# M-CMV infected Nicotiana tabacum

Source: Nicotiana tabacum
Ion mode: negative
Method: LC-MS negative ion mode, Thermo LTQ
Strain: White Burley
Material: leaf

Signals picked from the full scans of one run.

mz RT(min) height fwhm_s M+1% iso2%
439.2 4.48 6.7e2 5 - -
497.3 4.48 6.1e2 8 - -
248.1 4.48 6.0e2 4 - -
606.5 4.48 6.0e2 3 - -
505.3 4.48 5.6e2 11 - -
587.2 4.49 1.7e3 2 - -
449.4 4.49 1.3e3 4 39 -
356.5 4.49 1.0e3 4 - -
407.3 4.49 9.9e2 4 - -
629.3 4.49 9.9e2 3 47 -
498.5 4.49 9.2e2 3 - -
478.4 4.49 8.3e2 4 - -
477.3 4.49 7.1e2 6 - -
334.4 4.49 7.1e2 8 - -
381.2 4.49 7.0e2 8 - -
586.2 4.49 6.3e2 8 - -
519.5 4.50 3.4e3 10 - -
435.4 4.50 2.1e3 3 - -
460.3 4.50 1.7e3 3 41 21
801.3 4.50 9.9e2 5 - -
455.3 4.50 8.9e2 3 - -
681.4 4.50 7.4e2 17 - -
563.2 4.50 6.6e2 7 - -
601.2 4.50 5.8e2 9 - -
603.3 4.50 5.7e2 5 - -
574.5 4.50 5.6e2 6 - -
465.3 4.50 1.2e3 1 42 -
733.3 4.50 9.9e2 3 - -
252.1 4.50 6.3e2 8 - -
259.0 4.50 6.3e2 7 - -
349.0 4.50 6.1e2 8 - -
675.6 4.50 5.9e2 4 - -
507.1 4.50 5.8e2 5 - -
662.6 4.50 5.7e2 4 - -
531.2 4.50 5.7e2 4 - -
309.3 4.51 1.7e3 4 - -
376.9 4.51 1.6e3 2 - -
333.1 4.51 1.5e3 3 - -
291.2 4.51 1.5e3 1 - -
547.1 4.51 9.9e2 3 - -
405.3 4.51 8.8e2 9 - -
851.3 4.51 7.9e2 4 - -
566.6 4.51 6.7e2 7 - -
258.5 4.51 6.5e2 15 - -
481.4 4.51 5.9e2 6 - -
712.9 4.51 5.8e2 3 - -
641.5 4.51 5.6e2 7 - -
409.3 4.52 3.7e3 2 25 -
537.3 4.52 1.6e3 7 - -
285.2 4.52 1.0e3 5 - -
768.5 4.52 8.6e2 3 - -
442.4 4.52 6.0e2 5 - -
445.2 4.52 5.9e2 10 - -
416.7 4.53 9.3e2 4 - -
397.3 4.53 8.7e2 10 - -
347.0 4.53 7.1e2 8 - -
604.9 4.53 6.4e2 7 - -
674.4 4.53 6.2e2 6 - -
492.5 4.53 5.7e2 8 - -
738.5 4.54 7.5e2 3 - -
643.5 4.54 5.9e2 5 - -
647.2 4.54 5.8e2 8 - -
773.4 4.54 1.2e3 3 - -
653.3 4.54 6.9e2 9 - -
402.8 4.54 6.6e2 5 - -
325.3 4.55 1.4e3 3 - -
361.3 4.55 9.0e2 2 - -
321.3 4.55 6.4e2 9 - -
679.4 4.55 6.1e2 4 - -
705.5 4.55 5.9e2 5 - -
569.0 4.56 3.3e3 3 - -
479.3 4.56 1.2e3 2 - -
520.5 4.56 1.1e3 14 - -
544.6 4.56 7.7e2 5 - -
388.7 4.56 7.3e2 5 - -
642.6 4.56 6.9e2 5 - -
588.3 4.56 6.9e2 9 - -
718.6 4.56 6.0e2 4 - -
603.0 4.56 5.8e2 7 - -
715.1 4.57 2.4e3 3 - -
373.0 4.57 1.5e3 12 - -
522.5 4.57 1.1e3 13 - -
680.8 4.57 7.5e2 9 - -
334.7 4.57 7.5e2 4 - -
286.5 4.57 6.9e2 10 - -
472.8 4.57 6.8e2 8 - -
440.9 4.57 5.9e2 8 - -
351.3 4.58 2.6e3 2 - -
401.1 4.58 2.5e3 3 - -
483.2 4.58 2.3e3 2 - -
559.3 4.58 1.4e3 3 37 -
484.4 4.58 1.2e3 4 - -
356.4 4.58 8.2e2 5 - -
387.2 4.58 8.1e2 7 - -
447.4 4.58 6.2e2 4 - -
548.4 4.58 6.2e2 7 - -
434.4 4.58 5.8e2 6 - -
509.2 4.58 5.8e2 11 - -
385.3 4.59 2.3e3 2 34 -
519.0 4.59 2.2e3 3 - -
305.1 4.59 1.4e3 3 20 -
965.3 4.59 1.2e3 3 72 -
357.5 4.59 9.5e2 3 - -
701.6 4.59 8.1e2 4 - -
669.1 4.59 7.3e2 5 - -
611.4 4.59 5.7e2 4 - -
254.6 4.59 2.4e3 20 - -
341.3 4.59 2.2e3 3 37 -
787.4 4.59 8.6e2 5 - -
711.2 4.59 8.3e2 6 - -
686.7 4.59 6.4e2 5 - -
294.2 4.59 6.1e2 3 - -
807.5 4.59 6.0e2 15 - -
417.1 4.60 8.6e2 10 - -
788.5 4.60 8.1e2 2 - -
652.8 4.60 6.3e2 5 - -
543.4 4.60 6.3e2 14 - -
539.5 4.61 2.5e3 2 30 -
585.3 4.61 8.7e2 6 59 -
661.4 4.61 7.8e2 19 - -
536.3 4.61 7.2e2 3 - -
538.5 4.61 6.3e2 8 - -
669.6 4.61 6.1e2 4 - -
583.1 4.62 2.2e3 2 47 -
896.3 4.62 1.9e3 2 - -
365.0 4.62 7.9e2 11 - -
291.2 4.62 6.7e2 3 - -
477.4 4.62 5.9e2 19 - -
197.1 4.63 3.7e3 2 - -
433.2 4.63 9.7e2 8 - -
582.4 4.63 8.9e2 4 - -
602.5 4.63 8.2e2 5 - -
381.1 4.63 7.5e2 9 - -
707.0 4.63 6.3e2 4 - -
617.3 4.63 6.0e2 4 - -
644.8 4.63 5.9e2 4 - -
623.6 4.63 5.9e2 4 - -
601.5 4.63 1.0e3 3 - -
697.2 4.63 6.7e2 10 - -
604.5 4.64 6.5e2 7 - -
339.2 4.65 1.5e3 4 - -
714.7 4.65 1.4e3 2 - -
452.4 4.65 1.1e3 2 - -
704.9 4.65 1.0e3 2 - -
273.0 4.65 9.9e2 2 - -
482.7 4.65 5.8e2 4 - -
323.2 4.66 3.6e3 2 33 -
419.2 4.66 7.3e2 7 - -
259.0 4.66 6.4e2 13 - -
835.3 4.66 6.1e2 10 67 -
369.3 4.67 4.8e3 3 31 -
174.2 4.67 2.8e3 2 - -
573.3 4.67 1.1e3 3 41 -
334.4 4.67 1.1e3 7 - -
769.4 4.67 1.0e3 5 59 -
388.6 4.67 5.8e2 3 - -
627.4 4.68 7.7e2 9 - -
575.3 4.68 7.6e2 3 - -
400.2 4.68 7.4e2 3 - -
340.3 4.68 7.2e2 4 - -
307.2 4.68 6.9e2 7 - -
553.3 4.68 5.9e2 6 - -
378.5 4.68 5.7e2 9 - -
577.5 4.68 1.3e3 3 - -
699.2 4.68 1.2e3 2 47 -
217.2 4.68 1.0e3 3 - -
463.2 4.68 7.0e2 3 - -
368.4 4.68 6.4e2 17 - -
709.4 4.69 1.9e3 3 36 -
209.1 4.69 1.9e3 3 - -
665.5 4.69 1.7e3 3 52 -
282.4 4.69 8.4e2 4 - -
357.4 4.70 1.3e3 2 - -
516.2 4.70 1.0e3 2 - -
628.6 4.70 7.7e2 4 - -
518.5 4.70 7.2e2 3 - -
664.6 4.70 5.8e2 6 - -
272.8 4.71 1.3e3 10 - -
160.2 4.71 1.1e3 4 - -
491.4 4.71 6.2e2 4 - -
752.3 4.71 5.8e2 3 - -
879.3 4.71 5.7e2 2 - -
396.3 4.72 1.6e3 3 - -
476.5 4.72 8.6e2 3 - -
537.1 4.72 8.4e2 6 - -
605.0 4.72 7.3e2 8 - -
597.5 4.72 6.5e2 10 - -
712.9 4.72 5.6e2 7 - -
375.2 4.72 5.6e2 3 - -
525.0 4.73 3.3e3 1 - -
683.5 4.73 2.2e3 6 45 -
599.4 4.73 2.1e3 3 - -
499.4 4.73 1.7e3 7 45 -
675.3 4.73 8.7e2 21 - -
753.4 4.73 7.7e2 15 - -
793.8 4.73 6.3e2 7 - -
352.4 4.73 5.8e2 15 - -
524.5 4.73 8.4e2 15 - -
270.3 4.74 1.8e3 2 - -
618.5 4.74 1.1e3 3 - -
646.5 4.74 1.0e3 9 - -
509.3 4.74 9.1e2 5 - -
723.3 4.74 8.7e2 6 - -
817.3 4.74 7.5e2 5 - -
236.3 4.74 7.3e2 5 - -
388.7 4.74 7.2e2 5 - -
743.5 4.74 7.1e2 8 - -
421.3 4.74 6.8e2 2 - -
314.4 4.74 6.8e2 7 - -
400.4 4.74 6.5e2 6 - -
733.3 4.74 6.5e2 6 - -
262.4 4.74 6.4e2 5 - -
736.5 4.74 6.1e2 7 - -
811.5 4.74 5.7e2 4 - -
639.2 4.74 5.7e2 9 - -
586.3 4.75 4.3e3 2 - -
567.3 4.75 1.7e3 4 - -
473.3 4.75 1.2e3 2 - -
481.1 4.75 1.2e3 1 - -
399.0 4.75 1.1e3 4 - -
261.3 4.75 1.1e3 2 - -
480.2 4.75 1.0e3 4 - -
682.8 4.75 8.2e2 4 - -
742.8 4.75 6.9e2 3 - -
660.9 4.75 6.8e2 4 - -
479.3 4.75 5.7e2 5 - -
328.5 4.76 2.3e3 2 - -
549.2 4.76 2.2e3 3 - -
591.1 4.76 1.8e3 6 43 -
568.4 4.76 1.6e3 2 - -
306.3 4.76 1.5e3 3 - -
356.2 4.76 1.1e3 3 - -
631.2 4.76 8.3e2 6 - -
393.2 4.76 8.1e2 3 - -
730.4 4.76 7.5e2 4 - -
649.2 4.76 7.2e2 7 - -
305.2 4.77 3.6e3 2 - -
609.0 4.77 3.0e3 3 30 -
356.6 4.77 1.4e3 6 - -
263.2 4.77 9.0e2 8 - -
679.2 4.77 1.4e3 4 - -
737.2 4.77 8.4e2 7 - -
436.7 4.77 5.8e2 4 - -
341.3 4.78 2.1e3 5 32 -
697.1 4.78 1.4e3 3 49 -
708.8 4.78 1.2e3 3 - -
257.3 4.78 9.5e2 4 - -
818.6 4.78 6.0e2 12 - -
90.1 4.79 2.6e3 54 - -
731.4 4.79 9.8e2 3 51 -
633.3 4.79 7.2e2 3 - -
300.3 4.79 5.8e2 5 - -
501.4 4.80 3.0e3 3 - -
631.5 4.80 1.0e3 2 - -
527.2 4.80 9.3e2 4 - -
596.6 4.80 8.7e2 3 - -
140.1 4.80 5.9e2 51 - -
548.6 4.81 2.4e3 2 - -
264.4 4.81 1.8e3 8 - -
526.3 4.81 1.0e3 2 - -
673.0 4.81 8.3e2 3 - -
109.0 4.82 2.7e3 84 - -
622.4 4.82 1.2e3 4 - -
335.1 4.82 1.2e3 5 - -
623.5 4.82 8.7e2 5 - -
792.4 4.82 7.3e2 10 - -
752.6 4.82 6.6e2 3 - -
663.3 4.82 6.5e2 6 - -
670.6 4.82 5.7e2 4 - -
575.2 4.82 2.6e3 2 33 -
508.4 4.82 1.2e3 2 - -
484.5 4.82 1.0e3 6 - -
311.2 4.83 3.5e3 2 - -
568.6 4.83 1.8e3 2 - -
371.3 4.83 1.4e3 6 - -
819.4 4.83 1.4e3 3 47 -
469.3 4.83 1.2e3 3 - -
593.3 4.83 6.0e2 5 - -
383.4 4.84 2.2e3 2 - -
111.2 4.84 1.9e3 9 - -
387.1 4.84 9.5e2 4 - -
628.8 4.84 7.4e2 4 - -
316.1 4.84 6.0e2 10 - -
811.4 4.84 5.6e2 2 - -
144.2 4.85 2.3e3 8 - -
567.0 4.85 9.1e2 4 - -
742.6 4.85 8.6e2 3 - -
539.4 4.85 8.2e2 14 - -
513.4 4.85 5.6e2 6 - -
499.4 4.86 1.9e3 3 45 -
872.6 4.86 6.8e2 5 - -
681.2 4.86 2.5e3 4 36 30
645.4 4.86 1.5e3 8 - -
502.5 4.86 1.3e3 7 - -
126.1 4.86 1.0e3 31 - -
680.4 4.86 6.9e2 13 - -
521.4 4.87 3.3e3 3 30 -
341.3 4.87 2.0e3 2 - -
287.2 4.87 1.4e3 3 - -
285.2 4.87 1.2e3 4 - -
751.1 4.87 1.1e3 2 - -
363.2 4.87 8.7e2 4 - -
620.4 4.87 6.8e2 2 - -
358.4 4.87 6.2e2 15 - -
624.5 4.87 5.7e2 9 - -
606.3 4.87 5.7e2 8 - -
425.2 4.88 1.9e3 2 37 -
603.1 4.88 1.2e3 3 - -
661.3 4.88 8.1e2 7 67 -
429.2 4.88 5.7e2 13 - -
505.4 4.89 4.9e3 2 - -
482.5 4.89 2.4e3 3 - -
588.9 4.89 2.3e3 2 25 -
96.1 4.89 1.5e3 17 - -
701.4 4.89 1.4e3 3 - -
376.3 4.89 1.1e3 2 - -
619.0 4.89 8.8e2 4 - -
627.4 4.89 7.5e2 8 - -
208.1 4.89 7.1e2 19 - -
586.6 4.89 7.1e2 6 - -
695.0 4.89 6.1e2 10 - -
441.5 4.89 5.9e2 7 - -
325.3 4.90 2.5e3 2 - -
380.1 4.90 2.3e3 2 - -
699.1 4.90 2.1e3 3 - -
160.3 4.90 1.7e3 7 - -
719.4 4.90 1.7e3 2 41 -
775.1 4.90 7.0e2 4 - -
580.7 4.90 6.1e2 4 - -
611.2 4.90 5.8e2 6 - -
568.2 4.90 5.8e2 4 - -
382.2 4.91 2.0e3 2 - -
698.2 4.91 1.5e3 3 - -
266.4 4.91 9.5e2 3 - -
537.4 4.91 8.0e2 5 - -
445.2 4.91 7.3e2 5 - -
553.4 4.91 6.7e2 9 - -
721.4 4.91 5.7e2 4 - -
381.3 4.91 4.5e3 2 - -
547.3 4.91 2.9e3 2 - -
201.1 4.91 1.9e3 2 25 -
334.4 4.91 1.2e3 4 - -
703.5 4.91 1.2e3 2 - -
704.6 4.91 1.0e3 2 - -
453.3 4.91 9.5e2 5 - -
705.5 4.91 7.9e2 12 - -
607.4 4.91 6.4e2 12 - -
465.3 4.91 6.2e2 2 - -
877.0 4.91 6.1e2 6 - -
666.6 4.92 1.6e3 6 - -
689.4 4.92 1.5e3 7 48 -
567.2 4.92 1.5e3 4 - -
711.4 4.92 1.0e3 8 66 -
753.5 4.92 8.2e2 6 - -
393.1 4.92 7.6e2 12 - -
386.7 4.92 7.0e2 2 - -
401.1 4.93 3.4e3 2 37 -
356.7 4.93 1.8e3 6 - -
525.3 4.93 1.0e3 12 - -
690.3 4.93 8.3e2 5 - -
731.3 4.93 6.4e2 7 - -
753.1 4.93 6.3e2 7 - -
345.5 4.94 3.3e3 4 - -
357.1 4.94 2.2e3 4 - -
645.5 4.94 1.2e3 3 - -
336.5 4.94 1.0e3 7 - -
420.6 4.94 8.0e2 3 - -
759.4 4.94 6.9e2 5 - -
685.6 4.94 6.3e2 3 - -
739.4 4.94 5.7e2 2 - -
692.5 4.94 5.6e2 4 - -
551.1 4.95 3.1e3 2 36 -
519.2 4.95 2.6e3 4 - -
435.4 4.95 2.2e3 3 - -
263.2 4.95 1.8e3 2 - -
623.4 4.95 1.5e3 6 - -
659.3 4.95 1.0e3 5 - -
389.1 4.95 8.0e2 15 - -
555.5 4.95 7.6e2 8 - -
176.2 4.95 7.4e2 21 - -
770.8 4.95 6.9e2 3 - -
861.4 4.95 6.4e2 4 - -
467.4 4.95 6.3e2 10 - -
687.0 4.95 6.2e2 5 - -
582.4 4.95 5.8e2 6 - -
211.1 4.95 2.2e3 2 - -
623.0 4.95 1.8e3 4 - -
647.4 4.95 1.5e3 8 - -
608.5 4.95 1.2e3 7 56 -
649.4 4.95 1.0e3 14 - -
824.6 4.95 9.4e2 3 - -
238.2 4.95 9.0e2 5 - -
943.5 4.95 7.5e2 5 - -
562.4 4.95 6.6e2 12 - -
286.5 4.95 6.2e2 10 - -
457.5 4.95 6.1e2 2 - -
437.4 4.96 2.9e3 2 - -
265.2 4.96 2.2e3 2 - -
461.4 4.96 1.1e3 3 - -
411.2 4.96 1.0e3 6 - -
